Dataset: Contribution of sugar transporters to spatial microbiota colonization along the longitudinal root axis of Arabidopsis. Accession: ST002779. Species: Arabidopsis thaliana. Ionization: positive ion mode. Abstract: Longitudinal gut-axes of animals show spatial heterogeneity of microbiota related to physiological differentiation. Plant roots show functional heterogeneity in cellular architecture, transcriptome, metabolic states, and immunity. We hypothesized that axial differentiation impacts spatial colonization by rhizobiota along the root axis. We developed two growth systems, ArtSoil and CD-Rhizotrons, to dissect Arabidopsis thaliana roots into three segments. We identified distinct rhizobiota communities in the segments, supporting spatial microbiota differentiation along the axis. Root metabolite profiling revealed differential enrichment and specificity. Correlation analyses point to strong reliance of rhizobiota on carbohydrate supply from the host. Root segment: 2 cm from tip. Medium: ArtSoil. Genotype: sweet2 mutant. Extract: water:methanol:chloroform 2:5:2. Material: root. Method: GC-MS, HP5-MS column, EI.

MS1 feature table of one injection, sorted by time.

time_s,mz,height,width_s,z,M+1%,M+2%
1435,163.1,1.5e4,2,1,20,-
1435,69.1,1.4e4,3,-,-,-
1435,93.1,1.3e4,2,-,-,-
1435,120.1,1.3e4,2,-,-,-
1435,83.1,8.6e3,2,-,-,-
1435,175.1,8.1e3,2,-,-,-
1435,117.0,8.1e3,3,-,-,-
1435,215.1,8.0e3,2,-,-,-
1435,201.1,6.9e3,2,1,23,-
1435,137.1,6.6e3,2,-,-,-
1435,303.3,6.2e3,2,1,28,12
1435,171.1,6.1e3,2,-,-,-
1435,162.1,5.6e3,2,-,-,-
1435,165.1,5.1e3,3,-,-,-
1435,106.0,5.1e3,2,-,-,-
1435,185.1,5.0e3,2,-,-,-
1435,187.1,5.0e3,2,-,-,-
1435,245.2,4.9e3,2,-,-,-
1435,99.1,4.6e3,2,-,-,-
1435,302.3,4.4e3,2,-,-,-
1435,115.0,4.3e3,3,-,-,-
1435,195.0,3.9e3,4,-,-,-
1435,368.3,3.8e3,2,1,34,29
1435,92.0,3.3e3,3,-,-,-
1435,110.0,3.2e3,3,-,-,-
1435,234.2,2.9e3,2,-,-,-
1435,172.1,2.8e3,2,-,-,-
1435,186.1,2.2e3,2,-,-,-
1435,153.0,1.8e3,2,-,-,-
1435,104.0,1.8e3,3,-,-,-
1435,167.0,1.7e3,3,-,-,-
1435,188.1,1.7e3,2,-,-,-
1435,149.1,1.5e4,3,1,18,-
1435,71.1,1.4e4,2,-,-,-
1435,217.1,1.3e4,3,1,25,23
1435,213.2,1.3e4,2,-,-,-
1435,91.0,1.2e4,2,-,-,-
1435,97.1,1.1e4,2,1,13,-
1435,111.1,1.1e4,2,1,15,24
1435,471.4,1.1e4,2,1,44,13
1435,123.1,1.0e4,2,1,17,-
1435,177.1,9.6e3,3,-,-,-
1435,203.1,9.4e3,2,-,-,-
1435,67.0,8.2e3,2,-,-,-
1435,155.1,8.0e3,2,-,-,-
1435,189.1,7.7e3,2,1,23,-
1435,355.2,7.2e3,3,-,-,-
1435,134.1,6.4e3,3,-,-,-
1435,108.1,6.0e3,2,-,-,-
1435,132.0,5.9e3,2,-,-,-
1435,199.1,5.8e3,2,-,-,-
1435,144.1,5.1e3,2,-,-,-
1435,229.2,5.0e3,2,-,-,-
1435,122.1,5.0e3,2,-,-,-
1435,151.1,5.0e3,2,-,-,-
1435,273.2,4.7e3,2,-,-,-
1435,214.1,4.5e3,2,-,-,-
1435,227.1,4.2e3,2,-,-,-
1435,118.0,3.9e3,2,-,-,-
1435,235.2,3.8e3,2,1,23,18
1435,241.2,3.7e3,2,-,-,-
1435,287.2,3.5e3,2,-,-,-
1435,156.0,3.5e3,3,-,-,-
1435,200.1,3.2e3,2,-,-,-
1435,216.1,2.8e3,2,-,-,-
1435,233.2,2.8e3,2,-,-,-
1435,367.3,2.8e3,2,-,-,-
1435,116.0,2.4e3,3,-,-,-
1435,89.0,2.4e3,4,-,-,-
1435,128.0,2.3e3,3,-,-,-
1435,301.2,2.3e3,2,-,-,-
1435,142.0,2.0e3,3,-,-,-
1435,182.0,2.0e3,2,-,-,-
1435,194.0,1.9e3,3,-,-,-
1435,168.0,1.9e3,2,-,-,-
1435,166.0,1.9e3,2,-,-,-
1435,61.0,1.7e3,3,-,-,-
1435,339.3,1.6e3,3,-,-,-
1436,143.1,1.5e4,2,-,-,-
1436,173.1,1.2e4,2,-,-,-
1436,85.1,1.2e4,2,1,11,-
1436,148.1,1.1e4,3,-,-,-
1436,146.1,8.9e3,2,-,-,-
1436,329.2,7.6e3,2,1,26,-
1436,157.1,7.5e3,2,-,-,-
1436,125.1,5.6e3,2,-,-,-
1436,259.2,5.5e3,2,1,28,-
1436,261.2,5.0e3,2,1,27,17
1436,197.1,4.8e3,3,-,-,-
1436,174.1,4.6e3,2,-,-,-
1436,247.2,4.6e3,2,-,-,-
1436,221.1,4.6e3,3,-,-,-
1436,136.1,4.4e3,2,-,-,-
1436,169.0,4.2e3,2,-,-,-
1436,274.2,4.0e3,2,-,-,-
1436,94.1,4.0e3,2,-,-,-
1436,179.1,3.8e3,3,-,-,-
1436,205.1,3.5e3,3,-,-,-
1436,288.2,3.0e3,2,-,-,-
1436,231.2,3.0e3,2,-,-,-
